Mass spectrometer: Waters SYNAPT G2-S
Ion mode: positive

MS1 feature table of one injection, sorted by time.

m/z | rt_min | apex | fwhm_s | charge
425.151 | 4.76 | 4.7e2 | 5 | -
415.132 | 4.76 | 4.5e2 | 6 | -
275.091 | 4.78 | 1.5e3 | 5 | -
451.124 | 4.78 | 1.4e3 | 6 | 1
239.059 | 4.79 | 1.6e3 | 5 | -
323.183 | 4.79 | 1.4e3 | 5 | -
439.164 | 4.79 | 7.7e2 | 4 | -
249.145 | 4.79 | 7.6e2 | 6 | -
299.091 | 4.79 | 7.3e2 | 4 | -
253.156 | 4.79 | 6.0e2 | 4 | -
287.055 | 4.79 | 5.3e2 | 5 | -
327.123 | 4.81 | 2.2e3 | 4 | -
397.126 | 4.81 | 1.2e3 | 4 | -
249.147 | 4.81 | 1.1e3 | 7 | -
223.095 | 4.81 | 1.1e3 | 6 | -
245.076 | 4.81 | 5.9e2 | 4 | -
345.134 | 4.81 | 4.7e2 | 5 | -
165.091 | 4.81 | 3.9e2 | 9 | -
408.128 | 4.81 | 3.8e2 | 5 | -
119.086 | 4.81 | 3.6e2 | 10 | -
344.152 | 4.83 | 6.6e2 | 18 | -
285.112 | 4.83 | 5.5e2 | 10 | -
437.106 | 4.83 | 4.7e2 | 5 | -
878.099 | 4.83 | 4.0e2 | 8 | -
344.244 | 4.83 | 3.6e2 | 5 | -
267.157 | 4.87 | 1.5e3 | 5 | -
149.060 | 4.87 | 1.4e3 | 5 | -
233.080 | 4.87 | 5.8e2 | 5 | -
214.918 | 4.89 | 3.6e2 | 12 | -
286.201 | 4.91 | 7.9e2 | 7 | -
226.053 | 4.91 | 4.8e2 | 5 | -
305.085 | 4.91 | 4.4e2 | 4 | -
289.109 | 4.92 | 5.2e2 | 5 | -
144.993 | 4.94 | 7.9e2 | 36 | -
233.118 | 4.94 | 6.1e2 | 8 | -
473.232 | 4.96 | 1.6e3 | 4 | 1
475.125 | 4.96 | 1.3e3 | 5 | 1
299.091 | 4.96 | 1.1e3 | 6 | -
125.987 | 4.96 | 4.7e2 | 20 | -
268.158 | 4.96 | 3.7e2 | 14 | -
417.156 | 4.98 | 4.1e3 | 5 | 1
433.128 | 4.98 | 6.8e2 | 4 | -
182.118 | 4.98 | 3.9e2 | 7 | -
463.184 | 4.99 | 3.5e3 | 5 | 1
164.107 | 4.99 | 1.4e3 | 5 | -
441.202 | 4.99 | 7.8e2 | 5 | -
479.155 | 4.99 | 6.1e2 | 5 | -
799.172 | 4.99 | 3.9e2 | 17 | 1
150.092 | 5.01 | 1.3e3 | 6 | -
232.095 | 5.01 | 1.1e3 | 5 | -
194.118 | 5.01 | 9.1e2 | 7 | -
130.066 | 5.01 | 5.7e2 | 4 | -
479.161 | 5.01 | 4.5e2 | 5 | -
411.163 | 5.03 | 1.1e3 | 5 | -
153.055 | 5.03 | 9.1e2 | 5 | -
107.050 | 5.03 | 3.7e2 | 6 | -
251.163 | 5.04 | 2.9e3 | 6 | -
445.205 | 5.04 | 2.2e3 | 4 | -
440.249 | 5.04 | 2.0e3 | 4 | -
209.117 | 5.04 | 1.1e3 | 7 | -
295.102 | 5.04 | 8.0e2 | 4 | -
252.123 | 5.04 | 6.6e2 | 6 | -
230.118 | 5.04 | 5.8e2 | 4 | -
298.108 | 5.04 | 5.8e2 | 6 | -
385.183 | 5.04 | 3.9e2 | 6 | -
200.128 | 5.06 | 6.6e3 | 5 | 1
125.096 | 5.06 | 1.1e3 | 4 | -
222.111 | 5.06 | 8.5e2 | 4 | -
267.156 | 5.10 | 1.3e3 | 4 | -
396.238 | 5.11 | 3.0e3 | 5 | -
225.110 | 5.14 | 6.7e3 | 8 | -
339.053 | 5.14 | 1.5e3 | 14 | -
443.195 | 5.16 | 2.4e3 | 6 | -
241.075 | 5.16 | 2.3e3 | 8 | -
301.107 | 5.16 | 1.1e3 | 6 | -
240.159 | 5.19 | 5.6e3 | 4 | -
323.059 | 5.19 | 4.5e3 | 20 | -
271.097 | 5.21 | 5.1e3 | 4 | -
447.130 | 5.21 | 3.0e3 | 4 | -
361.005 | 5.31 | 1.7e3 | 16 | -
241.075 | 5.36 | 3.0e3 | 5 | -
225.110 | 5.38 | 4.8e3 | 5 | -
243.102 | 5.38 | 2.6e3 | 17 | -
123.044 | 5.41 | 2.6e3 | 24 | -
219.138 | 5.41 | 1.4e3 | 7 | -
266.138 | 5.51 | 3.4e3 | 7 | -
265.141 | 5.60 | 5.1e3 | 4 | -
177.164 | 5.62 | 4.4e3 | 8 | -
351.017 | 5.62 | 3.2e3 | 14 | -
121.101 | 5.70 | 1.3e3 | 11 | -
278.136 | 5.71 | 3.7e3 | 4 | -
219.138 | 5.71 | 1.2e3 | 8 | -
244.154 | 5.73 | 8.1e3 | 4 | -
266.136 | 5.73 | 4.7e3 | 5 | -
263.163 | 5.73 | 1.6e3 | 5 | -
221.153 | 5.75 | 1.7e3 | 6 | -
109.101 | 5.76 | 2.3e3 | 6 | -
239.164 | 5.78 | 2.8e3 | 7 | -
1038.514 | 5.85 | 7.8e3 | 8 | -
982.805 | 5.85 | 7.3e3 | 8 | -
